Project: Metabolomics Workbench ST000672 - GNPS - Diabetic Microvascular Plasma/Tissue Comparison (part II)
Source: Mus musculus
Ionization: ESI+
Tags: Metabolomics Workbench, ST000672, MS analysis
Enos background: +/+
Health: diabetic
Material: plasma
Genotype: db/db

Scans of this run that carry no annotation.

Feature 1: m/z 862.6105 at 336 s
mass/charge | 184.0737 | 802.5334 | 804.5526
RA | 14 | 6 | 100

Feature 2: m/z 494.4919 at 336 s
mass/charge | 88.1133 | 100.1155 | 102.1307 | 103.1342 | 104.0739 | 449.3548 | 477.4690 | 477.4932 | 494.4936
RA | 65 | 9 | 23 | 20 | 3 | 5 | 11 | 5 | 100

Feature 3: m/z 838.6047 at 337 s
mass/charge | 184.0739 | 779.4582 | 780.5555
RA | 14 | 2 | 100

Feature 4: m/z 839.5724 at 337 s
mass/charge | 184.0735 | 449.3621 | 579.5324 | 780.5562 | 781.5581 | 822.5357
RA | 13 | 6 | 40 | 11 | 100 | 8

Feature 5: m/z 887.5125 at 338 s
mass/charge | 341.3051 | 619.4639 | 619.4828 | 627.5346 | 743.4724 | 802.5419
RA | 9 | 3 | 2 | 100 | 4 | 20

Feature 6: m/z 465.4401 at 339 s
mass/charge | 59.0628 | 74.0984 | 75.1088 | 84.0873 | 149.0249 | 382.1878 | 405.3235 | 405.4073 | 406.3686 | 406.3853 | 447.4149 | 448.3499 | 448.3798
RA | 51 | 63 | 19 | 41 | 81 | 11 | 100 | 33 | 67 | 11 | 47 | 23 | 58

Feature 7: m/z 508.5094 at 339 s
mass/charge | 88.1144 | 100.1130 | 102.1298 | 118.0886 | 118.1211 | 421.2417 | 448.3669 | 473.4268 | 491.4554 | 508.5089
RA | 68 | 7 | 70 | 11 | 39 | 14 | 98 | 22 | 37 | 100

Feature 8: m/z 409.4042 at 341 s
mass/charge | 57.0731 | 71.0911 | 72.0924 | 113.1358 | 121.0317 | 122.0267 | 149.0235 | 150.0277 | 167.0329 | 168.0369 | 261.1605 | 262.1555 | 279.1631 | 280.1601 | 392.2913 | 409.4022
RA | 5 | 4 | 3 | 4 | 2 | 3 | 100 | 55 | 15 | 7 | 6 | 5 | 6 | 10 | 85 | 23

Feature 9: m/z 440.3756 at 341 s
mass/charge | 55.0596 | 88.1157 | 97.0671 | 111.0817 | 115.0721 | 139.0753 | 139.0836 | 311.1364 | 353.2405 | 423.2546 | 423.3359 | 423.3701 | 440.3780
RA | 8 | 16 | 2 | 37 | 5 | 36 | 5 | 31 | 8 | 9 | 22 | 14 | 100

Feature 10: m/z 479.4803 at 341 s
mass/charge | 88.0801 | 88.1137 | 89.1162 | 127.0736 | 419.3515 | 479.4770
RA | 2 | 100 | 25 | 2 | 8 | 14

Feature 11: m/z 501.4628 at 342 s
mass/charge | 111.0911 | 124.1108 | 163.1401 | 205.1949 | 413.2644
RA | 38 | 100 | 46 | 17 | 49

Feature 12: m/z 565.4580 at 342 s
mass/charge | 59.0642 | 88.1129 | 159.1144 | 175.1468 | 489.3879 | 489.4091 | 547.4995 | 548.4841 | 548.5188 | 565.4518
RA | 57 | 7 | 9 | 9 | 31 | 47 | 49 | 49 | 66 | 100

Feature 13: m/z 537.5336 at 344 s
mass/charge | 59.0618 | 88.1090 | 88.1159 | 123.0779 | 140.1100 | 281.2612 | 297.2037 | 446.3805 | 467.2225 | 501.4650 | 505.4349 | 519.3817 | 519.4477 | 519.5088 | 520.4357 | 520.4727
RA | 41 | 3 | 5 | 7 | 9 | 5 | 4 | 9 | 6 | 17 | 100 | 3 | 7 | 31 | 14 | 11

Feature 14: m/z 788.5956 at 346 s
mass/charge | 184.0733 | 313.2758 | 339.2918 | 577.5214 | 647.5039 | 730.5386 | 770.6164
RA | 100 | 5 | 5 | 15 | 26 | 83 | 6

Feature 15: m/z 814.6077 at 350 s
mass/charge | 184.0733 | 631.4724 | 755.4603 | 756.5548
RA | 15 | 3 | 4 | 100

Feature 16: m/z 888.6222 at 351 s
mass/charge | 184.0731 | 628.5380 | 830.5682 | 888.6180
RA | 10 | 5 | 100 | 21

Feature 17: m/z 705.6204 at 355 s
mass/charge | 124.9998 | 184.0734 | 185.0764 | 186.0778 | 687.5692 | 703.3346
RA | 3 | 100 | 33 | 14 | 4 | 2

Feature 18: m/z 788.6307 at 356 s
mass/charge | 184.0732 | 599.5042 | 603.5349 | 605.5065 | 647.5034 | 729.4922 | 770.6160 | 780.5532 | 788.6251
RA | 20 | 1 | 2 | 1 | 20 | 1 | 1 | 8 | 100

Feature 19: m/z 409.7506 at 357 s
mass/charge | 57.0731 | 71.0872 | 81.0703 | 86.0980 | 149.0229 | 150.0272 | 163.0124 | 167.0337 | 241.2133 | 295.1929 | 297.2806 | 340.0990 | 341.1789 | 373.3780 | 391.3800 | 391.4057 | 392.2722 | 392.2919 | 409.7538
RA | 4 | 3 | 2 | 3 | 27 | 14 | 3 | 5 | 2 | 5 | 3 | 2 | 100 | 5 | 2 | 3 | 4 | 13 | 33

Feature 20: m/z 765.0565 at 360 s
mass/charge | 184.0737 | 185.0753 | 337.2742 | 542.4877 | 580.5385 | 621.4849 | 623.5032 | 624.5057 | 666.4849 | 725.5557 | 726.5643 | 745.4727 | 765.0498
RA | 27 | 3 | 7 | 8 | 4 | 8 | 44 | 100 | 9 | 41 | 8 | 5 | 9

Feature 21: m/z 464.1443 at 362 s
mass/charge | 73.0492 | 147.0647 | 148.0694 | 149.0647 | 207.0320 | 209.0317 | 326.9875 | 341.0204 | 342.0201 | 343.0156 | 405.3680 | 431.0848 | 447.1192 | 447.3810 | 464.1470
RA | 3 | 6 | 2 | 3 | 4 | 3 | 9 | 11 | 13 | 79 | 3 | 64 | 100 | 2 | 39

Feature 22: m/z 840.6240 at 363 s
mass/charge | 184.0739 | 782.5704
RA | 14 | 100

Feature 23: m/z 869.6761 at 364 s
mass/charge | 184.0731 | 782.5685 | 869.6698
RA | 11 | 100 | 11

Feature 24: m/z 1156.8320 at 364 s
mass/charge | 184.0677 | 725.5552 | 725.5811 | 726.5369 | 726.5787 | 751.6112 | 766.5258 | 778.5438 | 779.5385 | 782.5599 | 783.5908 | 804.5386 | 804.5702 | 805.5397 | 806.5716 | 806.6057 | 807.5660 | 828.5444 | 828.5649 | 829.5624 | 830.5636 | 1156.8430
RA | 4 | 21 | 29 | 13 | 13 | 13 | 9 | 13 | 9 | 13 | 40 | 27 | 14 | 23 | 14 | 5 | 29 | 5 | 21 | 14 | 18 | 100

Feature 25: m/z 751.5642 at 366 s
mass/charge | 327.2895 | 568.5074 | 579.5361 | 692.4992 | 751.5665
RA | 2 | 6 | 100 | 10 | 49

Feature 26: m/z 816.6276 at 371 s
mass/charge | 184.0725 | 758.5693 | 806.5696 | 807.5701 | 808.5731 | 809.5831
RA | 36 | 100 | 17 | 35 | 35 | 16

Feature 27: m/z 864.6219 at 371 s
mass/charge | 184.0735 | 806.5698 | 864.6230
RA | 11 | 100 | 19

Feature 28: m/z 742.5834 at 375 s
mass/charge | 184.0731 | 313.2754 | 314.2757 | 599.4995 | 600.5079 | 601.5105 | 742.5725
RA | 21 | 1 | 1 | 1 | 2 | 16 | 100

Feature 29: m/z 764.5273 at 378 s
mass/charge | 579.5344 | 623.5026 | 764.5302
RA | 75 | 86 | 100

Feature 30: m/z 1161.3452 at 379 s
mass/charge | 184.0734 | 622.4832 | 721.4763 | 722.4765 | 758.5657 | 759.5751 | 760.5746 | 780.5352 | 780.5612 | 781.5522 | 782.5681 | 783.5641 | 784.5844 | 804.5401 | 805.5480 | 806.5630 | 807.5789 | 1161.3342
RA | 13 | 2 | 2 | 2 | 100 | 28 | 5 | 11 | 17 | 34 | 49 | 13 | 10 | 10 | 13 | 42 | 7 | 40

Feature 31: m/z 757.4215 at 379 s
mass/charge | 184.0741 | 185.0754 | 186.0730
RA | 100 | 6 | 3

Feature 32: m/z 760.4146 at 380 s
mass/charge | 86.0977 | 125.0001 | 184.0729 | 185.0756 | 186.0772 | 497.3421 | 758.1501
RA | 3 | 7 | 100 | 53 | 28 | 2 | 13

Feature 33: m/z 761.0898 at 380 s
mass/charge | 124.9997 | 184.0731 | 185.0762 | 186.0775 | 758.1476
RA | 5 | 100 | 34 | 18 | 3

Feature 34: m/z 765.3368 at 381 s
mass/charge | 579.5321 | 580.5371 | 623.5052 | 624.5037
RA | 12 | 100 | 3 | 36

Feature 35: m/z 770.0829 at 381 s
mass/charge | 146.9825 | 184.0729 | 185.0748 | 478.3297 | 502.3267 | 503.3336 | 575.5020 | 576.5101 | 581.5364 | 597.4874 | 598.4915 | 721.4742 | 722.4817 | 758.5674 | 759.5735 | 760.5759
RA | 3 | 38 | 3 | 2 | 4 | 2 | 4 | 4 | 3 | 12 | 13 | 15 | 13 | 100 | 87 | 9

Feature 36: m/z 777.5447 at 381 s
mass/charge | 184.0740 | 443.2529 | 478.3292 | 479.3361 | 490.2921 | 502.3321 | 503.3320 | 575.5019 | 576.5137 | 637.4146 | 640.2755 | 649.4227 | 649.9182 | 649.9387 | 664.2676 | 737.4396 | 738.4529 | 758.5663 | 759.5743 | 772.5134 | 775.0530 | 777.5424
RA | 1 | 2 | 18 | 2 | 1 | 19 | 2 | 9 | 1 | 1 | 1 | 5 | 2 | 1 | 3 | 3 | 2 | 3 | 1 | 1 | 1 | 100

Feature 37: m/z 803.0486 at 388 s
mass/charge | 184.0728 | 413.2725 | 478.3321 | 479.3371 | 502.2479 | 502.3280 | 503.3331 | 504.3445 | 526.3430 | 527.3293 | 601.5169 | 640.2680 | 661.9286 | 662.4391 | 663.4306 | 758.5662 | 758.5912 | 782.5567 | 784.5709 | 784.6088 | 785.5881 | 803.0498
RA | 16 | 11 | 9 | 4 | 4 | 26 | 4 | 19 | 7 | 5 | 14 | 4 | 4 | 4 | 4 | 4 | 3 | 13 | 5 | 3 | 6 | 100

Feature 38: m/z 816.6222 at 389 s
mass/charge | 184.0737 | 675.5333 | 758.5702 | 816.6184
RA | 14 | 2 | 100 | 22

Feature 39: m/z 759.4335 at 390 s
mass/charge | 86.0979 | 125.0004 | 184.0735 | 185.0761 | 497.3414 | 757.1489
RA | 3 | 7 | 100 | 38 | 2 | 12

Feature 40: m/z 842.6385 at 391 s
mass/charge | 184.0737 | 659.4988 | 759.5713 | 784.5858 | 842.6350
RA | 12 | 2 | 2 | 100 | 24

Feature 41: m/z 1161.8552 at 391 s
mass/charge | 184.0724 | 502.3254 | 597.4883 | 722.4935 | 746.5652 | 758.5652 | 759.5717 | 760.5867 | 780.5518 | 781.5579 | 782.5536 | 783.5891 | 784.5831 | 785.5787 | 785.6065 | 786.5918 | 806.5646 | 807.5737 | 808.5790 | 1033.7288 | 1158.1490 | 1161.8439
RA | 15 | 4 | 7 | 3 | 7 | 89 | 39 | 6 | 83 | 46 | 9 | 2 | 35 | 13 | 8 | 7 | 45 | 27 | 11 | 5 | 4 | 100

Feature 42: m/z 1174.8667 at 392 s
mass/charge | 184.0720 | 502.3286 | 597.4871 | 721.4795 | 747.5082 | 748.5189 | 758.5729 | 759.5742 | 760.5995 | 772.5839 | 780.5535 | 781.5558 | 782.5363 | 782.5725 | 783.5636 | 784.5887 | 785.5878 | 798.6124 | 806.5606 | 807.5696 | 808.5825 | 808.6229
RA | 21 | 6 | 4 | 5 | 5 | 5 | 42 | 25 | 4 | 6 | 46 | 33 | 5 | 3 | 5 | 100 | 34 | 3 | 91 | 54 | 18 | 3

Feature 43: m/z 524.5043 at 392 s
mass/charge | 104.1075 | 111.1189 | 123.1177 | 125.0019 | 184.0749 | 224.2375 | 236.2356 | 236.2628 | 250.2540 | 250.2772 | 254.2471 | 264.2686 | 270.2733 | 283.0493 | 488.4768 | 506.3508 | 506.4584 | 506.4909 | 507.4668 | 507.4914 | 507.5113 | 507.5384
RA | 8 | 4 | 3 | 4 | 38 | 13 | 74 | 2 | 10 | 3 | 10 | 7 | 5 | 7 | 15 | 15 | 3 | 100 | 3 | 11 | 28 | 5

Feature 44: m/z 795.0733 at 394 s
mass/charge | 184.0739 | 185.0768 | 597.4860 | 611.4876 | 623.4964 | 722.4739 | 747.5159 | 758.5709 | 759.5703 | 760.5829 | 771.5025 | 780.5528 | 781.5284 | 781.5568 | 782.5625 | 783.5766 | 784.5822 | 785.5833 | 786.5917 | 787.5946 | 788.6002 | 795.0714
RA | 86 | 12 | 6 | 6 | 11 | 12 | 9 | 30 | 35 | 7 | 8 | 36 | 9 | 24 | 21 | 11 | 100 | 36 | 34 | 30 | 9 | 21

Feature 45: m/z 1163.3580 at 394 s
mass/charge | 184.0746 | 758.5697 | 759.5731 | 780.5589 | 781.5346 | 782.5566 | 784.5834 | 785.5812 | 807.5717 | 808.5825 | 810.6050 | 1163.3481
RA | 10 | 58 | 15 | 2 | 3 | 5 | 100 | 19 | 3 | 5 | 3 | 32

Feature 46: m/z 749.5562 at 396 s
mass/charge | 184.0751 | 266.2845 | 267.2897 | 279.2702 | 280.2711 | 364.2616 | 365.2634 | 385.2744 | 386.2782 | 508.2842 | 509.2847 | 607.5110 | 608.5127 | 731.5246
RA | 2 | 3 | 3 | 3 | 3 | 42 | 41 | 74 | 100 | 4 | 7 | 3 | 38 | 6

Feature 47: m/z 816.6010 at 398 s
mass/charge | 184.0735 | 757.5071 | 758.5701 | 808.5900 | 816.5922
RA | 22 | 2 | 100 | 2 | 83

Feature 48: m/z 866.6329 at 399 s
mass/charge | 184.0733 | 808.5839 | 866.6364
RA | 10 | 100 | 25

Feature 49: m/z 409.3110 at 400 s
mass/charge | 57.0719 | 69.0699 | 71.0862 | 83.0863 | 121.0271 | 149.0229 | 150.0265 | 167.0378 | 168.0354 | 185.0647 | 189.1642 | 241.1241 | 262.1394 | 280.1688 | 297.1850 | 352.1094 | 353.2475 | 392.2739 | 392.2944 | 409.3130
RA | 7 | 3 | 5 | 4 | 4 | 73 | 35 | 5 | 3 | 6 | 2 | 35 | 2 | 4 | 82 | 3 | 96 | 4 | 34 | 100

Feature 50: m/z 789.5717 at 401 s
mass/charge | 184.0725 | 185.0760 | 186.0790 | 502.3287 | 601.5081 | 623.4792 | 623.5081 | 648.5002 | 730.4742 | 730.5106 | 731.6149 | 735.4988 | 747.4875 | 760.5768 | 772.5912 | 773.5699 | 781.5316 | 782.5775 | 783.5763 | 784.5685 | 784.6163 | 785.5938
RA | 77 | 12 | 14 | 12 | 9 | 6 | 8 | 5 | 34 | 25 | 42 | 27 | 10 | 9 | 100 | 14 | 10 | 9 | 9 | 44 | 27 | 7

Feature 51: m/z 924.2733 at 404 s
mass/charge | 147.0664 | 267.0077 | 281.0550 | 341.0209 | 355.0671 | 371.0977 | 415.0322 | 429.0894 | 445.1221 | 503.1093 | 519.1401 | 651.1633 | 782.5548 | 793.6078 | 823.6095 | 836.6163 | 837.5947 | 837.6275 | 889.2247 | 889.2624 | 907.7285 | 924.2706
RA | 2 | 3 | 5 | 9 | 26 | 25 | 2 | 21 | 16 | 5 | 7 | 2 | 6 | 3 | 2 | 9 | 11 | 5 | 11 | 3 | 3 | 100

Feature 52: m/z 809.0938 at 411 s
mass/charge | 184.0742 | 185.0788 | 603.5331 | 604.5269 | 625.5073 | 625.5330 | 626.5186 | 673.5109 | 674.5220 | 749.5026 | 749.5269 | 750.5112 | 760.5837 | 761.5901 | 782.5618 | 783.5625 | 786.5991 | 797.5233 | 798.5054 | 805.9969 | 806.9918 | 809.0913
RA | 100 | 8 | 4 | 5 | 11 | 5 | 12 | 8 | 4 | 9 | 7 | 19 | 23 | 20 | 29 | 19 | 5 | 5 | 4 | 5 | 7 | 11

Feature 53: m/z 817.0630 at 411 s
mass/charge | 184.0754 | 214.0863 | 478.3311 | 504.3550 | 506.3371 | 506.3560 | 550.2467 | 550.3295 | 577.5063 | 578.5294 | 633.5441 | 651.5323 | 652.5451 | 688.9439 | 757.5052 | 758.5673 | 782.5791 | 783.5799 | 798.5236 | 800.5850 | 810.5997 | 817.0700
RA | 13 | 5 | 2 | 5 | 3 | 2 | 2 | 3 | 4 | 3 | 2 | 2 | 2 | 4 | 6 | 14 | 4 | 2 | 2 | 2 | 13 | 100

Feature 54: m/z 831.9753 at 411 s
mass/charge | 184.0746 | 185.0783 | 627.5262 | 649.5189 | 649.5630 | 744.5886 | 772.5367 | 773.5028 | 773.5502 | 773.5779 | 773.6186 | 808.5960 | 810.5989 | 811.0360 | 811.6021 | 812.6081 | 812.6526 | 829.9605
RA | 50 | 4 | 6 | 45 | 3 | 12 | 3 | 55 | 3 | 3 | 6 | 9 | 86 | 4 | 100 | 37 | 9 | 4

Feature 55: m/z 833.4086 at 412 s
mass/charge | 146.9830 | 184.0734 | 628.5444 | 649.5134 | 650.5201 | 760.5849 | 773.4863 | 773.5239 | 774.5119 | 782.5312 | 809.5965 | 810.5961 | 810.6247 | 812.6007 | 813.5984 | 830.9679
RA | 7 | 38 | 10 | 19 | 79 | 11 | 5 | 12 | 100 | 7 | 7 | 43 | 4 | 8 | 5 | 6

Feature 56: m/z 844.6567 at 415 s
mass/charge | 184.0733 | 786.5997 | 844.6484
RA | 12 | 100 | 21

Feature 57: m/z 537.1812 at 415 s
mass/charge | 73.0496 | 147.0655 | 148.0661 | 207.0333 | 208.0305 | 221.0835 | 222.0835 | 224.0665 | 249.9878 | 265.0204 | 266.0166 | 281.0511 | 282.0514 | 326.9677 | 327.9685 | 341.0172 | 342.0185 | 415.0370 | 416.0373 | 503.1111 | 504.1061 | 520.1387
RA | 2 | 14 | 7 | 3 | 3 | 8 | 7 | 3 | 3 | 6 | 4 | 82 | 100 | 13 | 19 | 7 | 11 | 14 | 35 | 3 | 60 | 45

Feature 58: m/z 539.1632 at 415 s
mass/charge | 147.0630 | 148.0669 | 149.0632 | 223.0749 | 224.0727 | 268.0130 | 281.0521 | 282.0492 | 283.0479 | 284.0520 | 326.9733 | 327.9630 | 328.9688 | 329.9673 | 343.0090 | 344.0163 | 416.0365 | 417.0371 | 418.0374 | 506.1108 | 522.1383 | 539.1656
RA | 6 | 4 | 2 | 3 | 3 | 3 | 11 | 21 | 26 | 21 | 3 | 3 | 3 | 8 | 4 | 6 | 4 | 5 | 9 | 24 | 25 | 100

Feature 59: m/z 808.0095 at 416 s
mass/charge | 184.0730 | 185.0776 | 506.3766 | 603.5289 | 625.5184 | 625.5481 | 749.5106 | 786.6024 | 787.6044 | 788.6122
RA | 48 | 6 | 4 | 8 | 16 | 3 | 26 | 91 | 100 | 57

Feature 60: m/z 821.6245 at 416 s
mass/charge | 184.0733 | 185.0791 | 506.3605 | 673.5323 | 680.5713 | 750.5110 | 773.5089 | 786.5885 | 786.6081 | 788.5957 | 804.6169 | 808.5432 | 808.5901 | 809.5762 | 810.5991 | 811.5753 | 811.6124 | 812.6320 | 821.6154
RA | 14 | 2 | 1 | 1 | 4 | 1 | 3 | 3 | 4 | 1 | 1 | 1 | 7 | 2 | 19 | 1 | 4 | 1 | 100

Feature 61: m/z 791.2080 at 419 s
mass/charge | 184.0734 | 185.0763 | 186.0777 | 187.0808 | 188.0839 | 650.5161 | 787.6122 | 789.0902
RA | 100 | 45 | 60 | 17 | 5 | 6 | 7 | 5

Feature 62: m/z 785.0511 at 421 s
mass/charge | 125.0011 | 184.0737 | 185.0768 | 603.5336 | 739.4585 | 782.5637 | 782.5943 | 783.1235 | 785.0509
RA | 4 | 100 | 7 | 4 | 4 | 2 | 2 | 2 | 17

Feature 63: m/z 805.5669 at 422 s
mass/charge | 184.0740 | 319.2001 | 443.2522 | 502.3311 | 503.3287 | 506.2906 | 506.3601 | 507.3611 | 603.5315 | 604.5414 | 663.4420 | 663.9473 | 664.2802 | 665.4526 | 665.9505 | 765.4787 | 776.0313 | 786.6054 | 787.5961 | 803.0071 | 803.4833 | 805.5739
RA | 2 | 1 | 1 | 17 | 1 | 1 | 12 | 1 | 5 | 2 | 6 | 2 | 1 | 1 | 1 | 2 | 1 | 4 | 1 | 1 | 1 | 100
